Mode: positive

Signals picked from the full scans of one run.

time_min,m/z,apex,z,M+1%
17.03,746.706,1.8e1,-,-
17.03,715.646,1.6e1,-,-
17.04,393.276,2.4e1,-,-
17.04,915.364,1.9e1,-,-
17.04,359.223,1.9e1,-,-
17.04,854.388,1.5e1,-,-
17.04,707.457,1.4e1,-,-
17.05,933.441,5.7e1,-,-
17.05,588.507,5.5e1,-,-
17.05,158.964,4.7e1,-,-
17.05,619.560,4.5e1,-,-
17.05,661.594,3.9e1,-,-
17.05,575.487,3.8e1,-,-
17.06,616.536,6.1e1,-,-
17.06,635.579,4.5e1,-,-
17.06,560.483,4.0e1,-,-
17.06,716.649,3.5e1,-,-
17.06,512.486,3.2e1,-,-
17.06,520.443,2.6e1,-,-
17.06,705.632,2.5e1,-,-
17.06,559.456,2.4e1,-,-
17.06,541.515,1.7e1,-,-
17.06,471.299,1.7e1,-,-
17.06,136.024,1.1e1,-,-
17.06,550.498,6.6e1,-,-
17.06,619.545,5.6e1,-,-
17.06,510.461,4.9e1,-,-
17.06,853.397,3.6e1,-,-
17.06,710.619,3.1e1,-,-
17.06,601.506,3.1e1,-,-
17.06,572.479,2.6e1,-,-
17.06,509.450,2.2e1,-,-
17.07,624.603,6.4e1,-,-
17.07,538.495,6.2e1,-,-
17.07,718.662,3.7e1,-,-
17.07,720.662,3.4e1,-,-
17.07,894.426,3.0e1,-,-
17.07,521.451,2.6e1,-,-
17.07,545.448,2.2e1,-,-
17.07,619.390,1.8e1,-,-
17.07,197.970,1.7e1,-,-
17.07,365.875,1.1e1,-,-
17.08,144.988,6.4e1,-,-
17.08,694.639,3.9e1,-,-
17.08,645.562,3.8e1,-,-
17.08,215.116,2.7e1,-,-
17.08,712.626,2.7e1,-,-
17.08,726.636,2.5e1,-,-
17.08,124.090,1.6e1,-,-
17.09,526.495,5.2e1,-,-
17.09,680.634,4.9e1,-,-
17.09,686.607,4.5e1,-,-
17.09,573.471,3.5e1,-,-
17.09,546.466,3.2e1,-,-
17.09,732.666,2.8e1,-,-
17.09,528.515,2.3e1,-,-
17.09,529.363,1.8e1,-,-
17.10,676.620,6.0e1,-,-
17.10,630.542,6.0e1,-,-
17.10,747.465,5.3e1,-,-
17.10,570.543,3.6e1,-,-
17.10,547.461,3.4e1,-,-
17.10,535.474,3.2e1,-,-
17.10,696.462,1.8e1,-,-
17.10,478.404,1.7e1,-,-
17.11,690.628,6.2e1,-,-
17.11,638.599,6.0e1,1,49
17.11,617.532,5.0e1,-,-
17.11,671.575,2.8e1,-,-
17.11,1104.641,2.6e1,-,-
17.11,537.888,1.6e1,-,-
17.11,742.443,6.7e1,-,-
17.11,692.636,6.3e1,-,-
17.11,621.571,6.0e1,-,-
17.11,536.483,5.6e1,-,-
17.11,577.509,5.0e1,-,-
17.11,229.133,4.1e1,-,-
17.11,469.898,2.8e1,-,-
17.11,559.469,2.1e1,-,-
17.12,600.504,4.7e1,-,-
17.12,614.508,4.7e1,-,-
17.12,736.510,4.5e1,-,-
17.12,551.497,3.9e1,-,-
17.12,537.487,3.7e1,-,-
17.12,627.529,3.6e1,-,-
17.12,748.471,2.8e1,-,-
17.12,701.348,1.6e1,-,-
17.13,554.526,6.4e1,-,-
17.13,595.550,5.4e1,-,-
17.13,549.468,5.0e1,-,-
17.14,430.893,5.3e1,-,-
17.14,496.448,3.5e1,-,-
17.14,859.546,2.7e1,-,-
17.14,186.150,1.9e1,-,-
17.15,621.561,5.5e1,-,-
17.15,575.497,4.0e1,-,-
17.15,714.636,3.6e1,-,-
17.16,567.524,5.8e1,-,-
17.16,575.483,3.3e1,-,-
17.16,703.618,3.2e1,-,-
17.16,634.827,1.8e1,-,-
17.16,236.973,1.7e1,-,-
17.17,684.164,4.3e1,-,-
17.17,535.461,3.1e1,-,-
17.17,757.600,2.0e1,-,-
17.17,170.096,1.4e1,-,-
17.17,733.707,1.3e1,-,-
17.17,487.338,4.0e1,-,-
17.17,643.556,3.9e1,-,-
17.17,508.455,3.2e1,-,-
17.17,703.634,2.9e1,-,-
17.17,698.154,1.9e1,-,-
17.18,565.502,5.5e1,-,-
17.18,663.607,4.8e1,-,-
17.18,560.475,4.6e1,-,-
17.18,603.519,4.5e1,-,-
17.18,600.495,4.4e1,-,-
17.18,601.498,3.7e1,-,-
17.18,677.614,3.7e1,-,-
17.18,103.960,1.7e1,-,-
17.18,500.484,1.7e1,-,-
17.19,630.554,6.5e1,-,-
17.19,144.983,6.0e1,-,-
17.19,574.492,5.6e1,-,-
17.19,591.516,5.3e1,-,-
17.19,730.648,3.2e1,-,-
17.19,687.606,2.7e1,-,-
17.19,715.640,2.2e1,-,-
17.19,537.882,2.1e1,-,-
17.19,619.392,2.1e1,-,-
17.19,147.935,1.5e1,-,-
17.20,540.513,6.2e1,-,-
17.20,690.636,5.8e1,-,-
17.20,581.536,5.3e1,-,-
17.20,273.158,5.2e1,-,-
17.20,637.593,5.0e1,-,-
17.20,443.299,4.4e1,-,-
17.20,229.137,3.9e1,-,-
17.20,570.557,3.8e1,-,-
17.20,422.314,3.3e1,-,-
17.20,708.680,2.9e1,-,-
17.20,452.392,2.0e1,-,-
17.20,802.729,1.4e1,-,-
17.21,692.653,6.1e1,-,-
17.21,413.251,5.9e1,-,-
17.21,549.477,4.2e1,-,-
17.21,304.957,3.3e1,-,-
17.21,684.606,3.2e1,-,-
17.21,710.601,3.0e1,-,-
17.21,471.314,2.2e1,-,-
17.21,492.424,2.1e1,-,-
17.21,530.808,1.8e1,-,-
17.21,585.573,1.7e1,-,-
17.22,633.567,5.4e1,-,-
17.22,694.635,5.1e1,-,-
17.22,534.473,4.5e1,-,-
17.22,659.571,4.4e1,-,-
17.22,146.982,3.1e1,-,-
17.22,716.643,5.0e1,-,-
17.22,700.621,4.1e1,-,-
17.22,584.562,4.1e1,-,-
17.22,573.473,3.1e1,-,-
17.22,326.865,2.9e1,-,-
17.22,766.672,2.5e1,-,-
17.22,508.908,1.8e1,-,-
17.23,548.483,5.3e1,-,-
17.23,526.499,5.2e1,-,-
17.23,563.494,4.5e1,-,-
17.23,487.336,3.3e1,-,-
17.23,391.272,2.1e1,-,-
17.23,326.859,1.9e1,-,-
17.23,136.024,1.2e1,-,-
17.24,652.629,5.0e1,-,-
17.24,586.490,4.3e1,-,-
17.24,670.585,3.8e1,-,-
17.24,639.612,3.3e1,-,-
17.24,508.447,3.2e1,-,-
17.24,537.874,1.7e1,-,-
17.24,489.390,1.2e1,-,-
17.25,536.482,6.0e1,-,-
17.25,548.477,5.3e1,-,-
17.25,129.991,5.0e1,-,-
17.25,686.600,4.6e1,-,-
17.25,533.464,2.5e1,-,-
17.25,557.554,1.3e1,-,-
17.26,688.621,6.1e1,-,-
17.26,605.540,5.6e1,-,-
17.26,628.526,4.7e1,-,-
17.26,572.467,3.6e1,-,-
17.26,679.631,3.6e1,-,-
17.26,687.593,3.2e1,-,-
17.26,521.448,2.9e1,-,-
17.26,701.635,2.3e1,-,-
17.26,355.266,2.1e1,-,-
17.26,673.831,1.5e1,-,-
17.27,443.304,6.1e1,-,-
17.27,615.520,4.9e1,-,-
17.27,555.532,2.6e1,-,-
17.27,731.679,2.4e1,-,-
17.27,509.449,2.3e1,-,-
